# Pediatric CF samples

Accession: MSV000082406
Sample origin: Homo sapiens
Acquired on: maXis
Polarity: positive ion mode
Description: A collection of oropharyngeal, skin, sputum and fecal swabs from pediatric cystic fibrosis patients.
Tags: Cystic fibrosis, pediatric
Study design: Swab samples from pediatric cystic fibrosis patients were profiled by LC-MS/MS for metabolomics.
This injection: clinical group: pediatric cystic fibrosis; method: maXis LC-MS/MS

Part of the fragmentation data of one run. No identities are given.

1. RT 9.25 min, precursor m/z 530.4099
530.410,100; 496.495,10; 313.234,8; 275.164,11; 243.140,10; 241.144,11; 241.079,8; 239.227,9
225.207,10; 216.183,8; 215.181,9; 207.065,10; 203.174,8; 189.160,13; 189.109,11; 186.135,10
173.118,11; 149.095,10; 147.115,8; 133.101,11; 121.068,9; 105.070,10

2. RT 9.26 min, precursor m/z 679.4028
679.402,33; 366.140,13; 365.134,100; 338.111,8; 337.104,59; 184.073,5

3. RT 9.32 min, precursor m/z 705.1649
703.579,11; 703.525,10; 703.466,16; 702.518,17; 701.487,9; 679.449,14; 563.372,9; 542.453,15
541.467,14; 540.459,34; 505.339,14; 447.291,15; 409.259,12; 377.325,23; 366.136,14; 365.136,100
339.289,22; 337.104,20; 291.213,9; 233.176,19; 184.072,90; 175.130,30

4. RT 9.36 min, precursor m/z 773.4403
771.522,5; 461.324,9; 460.326,36; 459.321,100; 338.109,6; 337.105,26; 184.074,24

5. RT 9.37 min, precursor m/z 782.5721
782.570,14; 780.560,22; 779.522,4; 437.339,6; 365.132,6; 337.103,9; 311.293,6; 241.175,6
185.074,7; 184.110,5; 184.073,100; 177.112,7; 133.088,6

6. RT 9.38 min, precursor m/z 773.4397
461.328,5; 460.326,38; 459.323,100; 337.104,27; 184.073,14

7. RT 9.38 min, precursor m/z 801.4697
799.594,14; 461.333,5; 460.323,26; 459.322,100; 366.138,11; 365.134,47; 337.106,4; 184.074,7

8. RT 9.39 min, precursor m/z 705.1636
703.518,33; 703.478,29; 702.525,22; 701.517,31; 679.453,18; 564.382,23; 542.441,22; 540.467,27
505.330,30; 459.317,19; 447.295,19; 438.282,21; 377.334,18; 366.138,28; 365.138,100; 339.287,18
291.214,27; 267.156,28; 233.172,75; 184.073,81; 175.134,29; 117.091,31

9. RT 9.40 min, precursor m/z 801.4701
799.588,9; 460.326,31; 459.323,100; 366.139,12; 365.133,61; 337.100,5; 262.254,5; 184.072,6

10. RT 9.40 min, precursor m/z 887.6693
885.620,6; 884.659,5; 461.325,8; 460.326,32; 459.322,100; 451.338,12; 449.326,5; 437.344,19
321.241,5; 184.071,4

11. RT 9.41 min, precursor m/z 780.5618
780.567,88; 778.562,32; 778.501,19; 777.502,11; 736.485,11; 677.466,12; 585.387,11; 479.283,12
451.328,11; 448.307,16; 373.254,12; 365.143,15; 338.117,10; 337.105,45; 329.233,10; 325.196,12
309.284,11; 293.208,15; 233.175,11; 184.072,100; 134.075,12; 133.089,17

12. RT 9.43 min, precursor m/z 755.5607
755.564,100; 753.546,19; 753.521,17; 505.327,12; 447.291,10; 355.284,13; 349.269,13; 337.105,25
325.280,10; 276.233,13; 260.241,17; 243.210,21; 233.173,13; 216.124,9; 195.138,10; 185.079,10
184.073,51; 175.132,19; 163.114,10; 145.061,12; 143.107,13; 117.095,19

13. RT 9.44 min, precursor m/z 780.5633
780.558,37; 778.564,16; 778.065,9; 777.521,7; 777.394,8; 737.501,8; 578.511,8; 464.341,8
463.328,10; 414.325,8; 365.130,19; 361.263,7; 337.102,46; 297.249,7; 269.128,7; 209.152,7
206.143,7; 184.073,100; 184.044,7; 137.109,9; 133.087,9; 111.118,8

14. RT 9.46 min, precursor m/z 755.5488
755.554,100; 753.642,14; 753.550,36; 753.060,10; 722.554,14; 622.426,12; 621.425,12; 595.517,11
576.502,20; 563.372,10; 560.498,30; 505.324,10; 389.270,10; 367.266,15; 361.276,14; 337.102,47
291.212,10; 233.168,12; 184.073,47; 175.133,19; 157.112,10; 117.092,29

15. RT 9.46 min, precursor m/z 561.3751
561.373,100; 559.402,3; 474.333,2; 427.264,2; 383.202,2; 365.132,4; 347.341,3; 335.398,3
305.139,4; 290.122,3; 284.194,3; 283.162,3; 255.227,7; 249.112,10; 232.114,3; 222.153,3
197.153,2; 186.125,4; 181.084,2; 158.962,2; 149.126,3; 135.113,2

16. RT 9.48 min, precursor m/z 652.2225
379.358,4; 338.107,16; 337.103,100; 311.291,13

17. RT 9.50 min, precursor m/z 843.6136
843.611,100; 841.677,15; 841.594,31; 750.102,8; 531.370,22; 505.349,10; 503.401,9; 501.335,10
442.381,9; 351.214,7; 337.110,16; 323.247,12; 319.189,8; 265.160,7; 258.102,10; 242.840,8
208.234,8; 184.073,7; 183.207,7; 147.081,7; 133.086,13; 125.061,8

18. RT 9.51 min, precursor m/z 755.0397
753.539,69; 752.542,33; 563.379,20; 560.507,19; 505.330,36; 447.296,24; 445.276,22; 407.296,32
389.250,42; 337.105,67; 302.205,23; 291.214,26; 273.201,18; 234.177,28; 233.172,100; 215.152,31
184.075,36; 175.133,77; 157.122,19; 157.105,18; 117.091,65; 115.074,28

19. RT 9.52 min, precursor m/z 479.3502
479.349,100; 477.330,6; 477.259,6; 437.341,10; 399.329,8; 309.177,6; 299.272,6; 243.170,6
227.125,6; 193.120,6; 193.087,6; 189.090,10; 187.147,8; 169.104,9; 161.145,6; 161.100,17
149.131,6; 148.083,7; 131.087,7; 129.091,7; 123.082,7; 105.073,15

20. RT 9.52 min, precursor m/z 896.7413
896.735,41; 894.746,12; 893.676,10; 892.668,8; 735.482,8; 722.470,8; 577.434,8; 521.143,8
445.249,8; 444.283,10; 337.108,10; 333.212,9; 284.268,27; 283.261,100; 225.107,8; 189.172,12
184.214,9; 163.076,8; 117.091,13; 97.067,9; 93.074,10; 89.060,16

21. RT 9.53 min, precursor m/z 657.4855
657.487,100; 655.521,13; 655.467,20; 654.485,8; 439.374,12; 427.360,11; 405.356,11; 397.372,11
365.132,12; 359.194,9; 339.108,13; 331.179,8; 312.298,8; 311.292,25; 306.147,9; 274.145,9
261.101,11; 229.141,10; 209.085,8; 195.104,8; 191.188,10; 95.088,9

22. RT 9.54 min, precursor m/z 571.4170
571.414,100; 569.440,54; 567.749,5; 554.446,5; 365.138,7; 337.104,12; 317.177,7; 313.303,11
311.292,5; 309.276,11; 272.262,5; 181.036,6; 173.120,5; 171.089,5; 161.016,5; 159.082,5
149.133,5; 133.085,5; 121.105,5; 97.104,5; 95.073,6; 93.073,6

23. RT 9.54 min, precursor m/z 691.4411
691.445,72; 689.466,34; 653.496,14; 653.454,18; 549.488,23; 535.382,16; 505.342,39; 484.366,17
483.368,40; 437.214,17; 435.205,13; 415.231,51; 398.227,47; 397.221,52; 365.129,17; 337.106,17
239.089,13; 228.132,20; 227.127,100; 189.111,48; 184.075,12; 137.110,12

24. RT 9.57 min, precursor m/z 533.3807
533.382,100; 531.388,13; 517.389,6; 499.399,5; 495.351,6; 488.380,7; 449.320,6; 419.316,5
415.269,5; 347.126,6; 277.134,12; 260.129,5; 259.241,6; 233.112,6; 221.153,7; 213.187,5
177.088,6; 153.053,6; 143.108,21; 125.099,5; 118.968,6; 81.071,6

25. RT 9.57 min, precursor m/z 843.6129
843.615,100; 841.596,31; 841.554,20; 840.671,8; 840.553,13; 825.612,9; 459.351,9; 459.315,9
443.275,10; 441.327,8; 441.262,8; 405.296,18; 401.333,8; 365.133,8; 337.104,12; 322.260,9
321.241,10; 261.108,8; 184.078,10; 177.115,8; 143.110,8; 133.084,15

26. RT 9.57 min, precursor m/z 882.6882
882.675,30; 880.726,10; 880.665,13; 880.602,12; 879.681,11; 879.608,14; 568.405,12; 495.434,19
455.351,12; 453.326,12; 447.316,14; 441.366,11; 435.310,11; 371.227,15; 323.251,10; 321.243,100
315.279,10; 309.276,30; 239.145,11; 221.133,11; 195.102,11; 177.112,12

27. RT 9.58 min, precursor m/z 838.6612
836.577,12; 836.538,9; 835.578,10; 835.523,9; 583.434,9; 495.434,11; 489.227,9; 476.320,9
459.318,9; 456.354,11; 455.347,33; 435.310,13; 405.294,15; 365.270,10; 365.130,9; 327.196,16
322.249,12; 321.241,100; 311.291,11; 309.278,18; 301.208,9; 175.098,13

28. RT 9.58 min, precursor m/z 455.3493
455.352,100; 453.366,12; 453.329,12; 439.354,9; 411.357,10; 336.203,9; 241.187,7; 229.154,7
184.201,7; 177.164,8; 159.120,9; 156.139,10; 154.122,14; 150.090,8; 147.083,10; 137.135,11
124.116,7; 109.103,7; 105.069,9; 95.087,8; 85.029,7; 81.068,9

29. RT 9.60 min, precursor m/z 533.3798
533.378,100; 531.369,50; 530.472,7; 499.296,6; 493.303,9; 470.196,7; 466.352,7; 433.314,8
403.196,7; 349.276,7; 341.208,7; 335.212,7; 335.092,10; 283.202,7; 277.207,7; 251.126,15
205.105,10; 186.885,8; 152.119,10; 149.056,15; 143.107,48; 141.127,6

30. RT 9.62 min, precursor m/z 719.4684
719.469,100; 717.549,21; 717.486,28; 717.456,31; 716.473,17; 576.500,14; 531.357,18; 525.268,20
437.212,9; 423.205,11; 391.237,10; 367.138,11; 365.137,10; 338.100,11; 337.103,64; 311.080,19
295.153,13; 283.259,25; 283.007,18; 184.073,43; 172.128,10; 121.096,10

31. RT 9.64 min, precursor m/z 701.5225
699.479,21; 679.454,23; 621.417,27; 509.272,18; 505.330,28; 482.208,16; 481.204,29; 447.288,21
426.150,23; 425.142,77; 379.135,23; 369.079,84; 339.285,18; 337.107,33; 313.018,100; 295.007,40
233.176,30; 184.074,27; 175.132,32; 157.122,17; 117.092,47; 115.075,17

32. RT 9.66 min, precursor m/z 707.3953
707.395,100; 705.461,4; 653.350,5; 652.334,5; 651.332,16; 605.334,3; 579.287,3; 578.267,4
577.259,9; 563.380,3; 521.203,3; 505.339,4; 438.284,3; 409.262,3; 371.097,5; 366.138,6
365.135,35; 337.106,4; 315.034,13; 297.020,15; 296.009,3; 184.072,6

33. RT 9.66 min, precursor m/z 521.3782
521.380,100; 519.535,6; 519.381,14; 519.310,9; 461.335,7; 311.287,9; 265.138,11; 249.151,6
241.180,6; 209.112,16; 207.130,6; 197.153,6; 190.120,9; 179.106,7; 169.119,9; 157.090,8
155.073,7; 151.100,8; 145.080,8; 133.065,6; 113.058,10; 107.084,9

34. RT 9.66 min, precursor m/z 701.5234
701.516,47; 621.423,33; 611.338,32; 509.270,30; 505.332,41; 483.222,30; 481.206,55; 447.295,47
427.156,75; 425.142,100; 371.092,60; 369.080,67; 337.102,76; 315.034,62; 313.018,85; 297.022,38
295.009,79; 233.176,76; 184.070,36; 175.131,79; 157.121,35; 117.090,66

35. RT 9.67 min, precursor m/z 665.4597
665.461,100; 663.487,28; 663.402,8; 628.466,3; 599.426,3; 506.340,3; 505.347,8; 477.375,4
477.349,3; 410.231,6; 409.216,12; 365.136,3; 351.171,3; 337.103,3; 277.265,3; 270.233,3
267.119,10; 255.190,3; 251.121,3; 246.145,3; 193.159,4; 183.099,4

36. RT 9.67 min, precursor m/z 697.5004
697.499,20; 695.533,34; 695.455,24; 695.396,100; 694.451,25; 661.518,10; 621.411,19; 507.349,14
479.317,24; 441.245,10; 407.290,16; 387.272,11; 361.247,20; 349.255,11; 337.102,14; 295.001,13
233.174,25; 197.155,20; 175.134,47; 159.117,12; 117.089,32; 115.077,10

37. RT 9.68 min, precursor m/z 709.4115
709.412,100; 707.396,43; 706.812,3; 706.485,7; 706.152,4; 705.500,3; 654.361,5; 653.347,5
652.327,2; 651.336,4; 579.286,4; 521.198,2; 505.274,2; 393.297,2; 366.140,9; 365.135,33
338.113,3; 337.103,16; 185.156,2; 184.074,2; 109.103,2

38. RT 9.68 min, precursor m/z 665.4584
665.460,100; 663.480,40; 621.414,6; 599.428,11; 597.417,5; 509.374,4; 505.345,5; 478.350,5
477.353,9; 455.373,7; 409.214,13; 389.236,6; 380.260,5; 365.133,7; 353.209,4; 321.244,4
283.177,6; 267.120,6; 227.127,5; 211.090,5; 209.151,5; 167.107,7

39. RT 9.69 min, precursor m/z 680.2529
677.457,6; 366.136,25; 365.135,100; 338.106,10; 337.103,46

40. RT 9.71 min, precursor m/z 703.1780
701.508,22; 679.461,15; 505.332,16; 483.226,12; 447.293,17; 427.161,23; 425.141,12; 393.297,32
371.099,17; 369.080,14; 365.143,14; 337.105,100; 315.034,26; 313.024,13; 297.025,16; 291.215,19
233.172,25; 186.126,10; 184.074,18; 175.134,25; 117.090,22; 115.076,10

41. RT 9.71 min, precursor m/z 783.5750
414.268,15; 413.265,58; 394.301,26; 393.296,100; 184.072,7

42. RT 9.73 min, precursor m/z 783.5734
414.269,14; 413.265,58; 394.300,21; 393.297,100

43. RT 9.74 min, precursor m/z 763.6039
761.578,16; 761.520,8; 760.585,5; 760.460,5; 621.406,5; 505.344,4; 439.359,4; 395.309,8
394.299,20; 393.298,100; 337.103,6; 284.267,7; 283.262,40; 184.072,75

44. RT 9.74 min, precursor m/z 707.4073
707.397,22; 705.489,8; 651.331,4; 621.434,5; 563.367,4; 467.301,5; 447.289,5; 393.291,7
366.145,8; 365.136,15; 338.108,14; 337.104,100; 321.246,7; 311.290,5; 297.029,8; 211.168,6
195.134,4; 186.125,6; 184.071,6

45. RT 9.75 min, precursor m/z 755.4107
753.547,5; 366.138,25; 365.135,100

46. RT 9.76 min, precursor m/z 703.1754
701.515,34; 679.455,36; 621.413,36; 563.377,20; 505.339,17; 447.301,38; 445.282,17; 389.258,18
365.135,28; 337.101,41; 291.213,25; 273.188,18; 233.174,60; 215.143,21; 186.129,17; 184.070,20
176.132,17; 175.132,100; 157.124,24; 117.089,27; 115.075,39; 99.082,20

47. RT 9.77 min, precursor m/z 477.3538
477.352,100; 475.352,1; 474.073,1; 460.340,1; 439.281,1; 345.172,1; 287.267,1; 279.138,1
241.190,1; 237.138,2; 219.176,1; 219.105,1; 200.102,1; 197.154,2; 181.091,1; 177.090,2
167.140,2; 153.095,1; 143.096,1; 141.092,1; 122.055,1; 121.100,1

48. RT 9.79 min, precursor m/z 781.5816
779.564,18; 779.519,30; 779.459,48; 679.454,43; 621.420,20; 541.416,26; 505.354,25; 447.294,41
413.270,45; 394.295,24; 393.300,75; 389.251,19; 349.255,31; 337.103,34; 323.254,17; 291.213,62
273.186,37; 233.172,100; 184.074,18; 175.132,91; 157.121,48; 117.088,23

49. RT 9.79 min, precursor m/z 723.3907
723.392,100; 721.475,8; 721.406,5; 720.511,4; 719.494,6; 668.327,10; 667.325,7; 413.261,4
338.106,8; 337.104,98; 184.072,7; 175.143,5; 149.058,10; 133.086,9

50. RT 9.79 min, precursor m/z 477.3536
477.352,100; 475.283,1; 474.361,1; 461.333,2; 391.258,1; 292.111,1; 275.292,2; 225.044,1
219.101,2; 215.196,2; 207.181,1; 207.102,1; 197.155,1; 189.089,1; 178.117,1; 157.127,2
153.092,3; 135.077,2; 115.052,1; 113.055,2; 97.067,1; 83.079,1

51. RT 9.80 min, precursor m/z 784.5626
784.562,70; 782.582,44; 781.588,26; 621.420,22; 505.337,23; 447.292,46; 414.271,24; 413.266,42
393.298,78; 389.259,26; 367.271,24; 337.108,23; 302.705,24; 291.218,27; 273.195,24; 244.166,51
233.178,45; 215.149,32; 184.072,91; 175.131,100; 157.121,47; 115.076,23

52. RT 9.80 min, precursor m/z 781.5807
781.576,55; 779.591,26; 779.450,78; 737.508,37; 679.463,29; 621.416,32; 505.332,30; 447.293,34
413.264,43; 407.297,26; 393.300,46; 337.105,45; 291.219,25; 233.173,81; 231.163,29; 215.166,47
186.126,45; 184.074,37; 175.133,79; 157.123,51; 117.093,100; 115.075,28

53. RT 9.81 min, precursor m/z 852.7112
852.714,29; 850.694,11; 850.597,9; 849.568,6; 809.033,5; 786.538,5; 535.391,6; 525.343,4
478.359,8; 437.347,10; 413.269,7; 365.134,6; 323.254,5; 309.250,6; 291.232,6; 287.157,5
284.264,15; 283.262,100; 263.194,4; 215.178,5; 199.131,6; 177.111,10

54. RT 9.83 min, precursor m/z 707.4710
707.465,49; 705.513,11; 705.470,10; 704.513,8; 679.464,11; 621.420,9; 525.350,9; 448.294,14
447.291,17; 438.789,8; 409.764,8; 393.300,11; 389.254,10; 380.243,10; 366.134,24; 365.136,100
338.107,19; 337.105,63; 197.155,8; 184.072,9; 157.120,8; 135.116,7

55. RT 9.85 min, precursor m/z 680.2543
366.138,34; 365.134,100; 338.104,12; 337.103,56

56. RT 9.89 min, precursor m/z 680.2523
678.490,4; 677.457,11; 366.140,29; 365.135,100; 338.109,10; 337.104,54

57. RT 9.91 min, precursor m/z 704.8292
702.492,13; 701.494,16; 679.453,9; 621.416,9; 563.372,18; 505.331,14; 448.292,9; 447.289,23
390.258,7; 380.744,7; 366.138,23; 365.133,100; 321.247,7; 291.217,7; 244.162,13; 233.175,27
227.129,15; 184.071,10; 175.134,15; 159.132,7; 117.089,14; 87.044,11

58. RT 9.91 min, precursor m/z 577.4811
575.503,50; 575.419,100; 575.376,37; 574.419,17; 489.350,21; 477.366,19; 443.348,18; 337.099,32
285.154,18; 265.094,16; 235.097,22; 217.102,17; 211.166,92; 175.154,35; 165.127,22; 164.918,57
163.153,26; 153.134,21; 147.119,19; 133.089,18; 123.119,18; 123.077,17

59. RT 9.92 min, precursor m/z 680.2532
678.472,4; 677.462,11; 366.137,22; 365.134,100; 338.109,13; 337.104,46

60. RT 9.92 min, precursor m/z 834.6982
834.703,25; 832.697,9; 831.685,10; 831.586,10; 550.418,8; 519.376,6; 492.386,9; 491.367,11
483.363,8; 477.419,6; 365.144,9; 337.101,9; 319.228,11; 316.288,7; 315.281,7; 311.290,15
310.281,27; 309.279,100; 295.225,17; 280.255,9; 219.126,11; 195.106,7

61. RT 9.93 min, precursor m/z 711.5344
711.537,100; 709.608,12; 709.515,69; 709.472,23; 709.418,10; 708.484,35; 707.477,18; 494.321,9
415.283,9; 412.368,9; 397.266,12; 385.232,11; 383.317,10; 367.153,9; 366.140,35; 365.131,36
228.126,9; 211.169,25; 177.115,11; 167.113,11; 145.102,9; 107.088,13

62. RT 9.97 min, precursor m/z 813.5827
811.584,63; 809.694,44; 737.500,23; 679.455,21; 621.412,34; 563.372,34; 505.332,45; 407.300,20
331.227,24; 313.195,20; 309.226,27; 291.215,73; 283.262,32; 233.174,100; 215.165,25; 215.144,22
186.124,25; 176.133,20; 175.133,93; 157.120,30; 117.091,39; 115.080,35

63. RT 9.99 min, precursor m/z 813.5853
813.594,100; 811.594,62; 810.589,33; 809.695,45; 679.457,27; 621.418,38; 563.375,30; 505.333,27
447.289,44; 407.294,36; 389.254,43; 349.256,28; 331.222,27; 291.219,40; 284.266,27; 273.189,30
233.174,60; 186.124,83; 175.132,96; 157.122,38; 117.089,53; 115.079,32
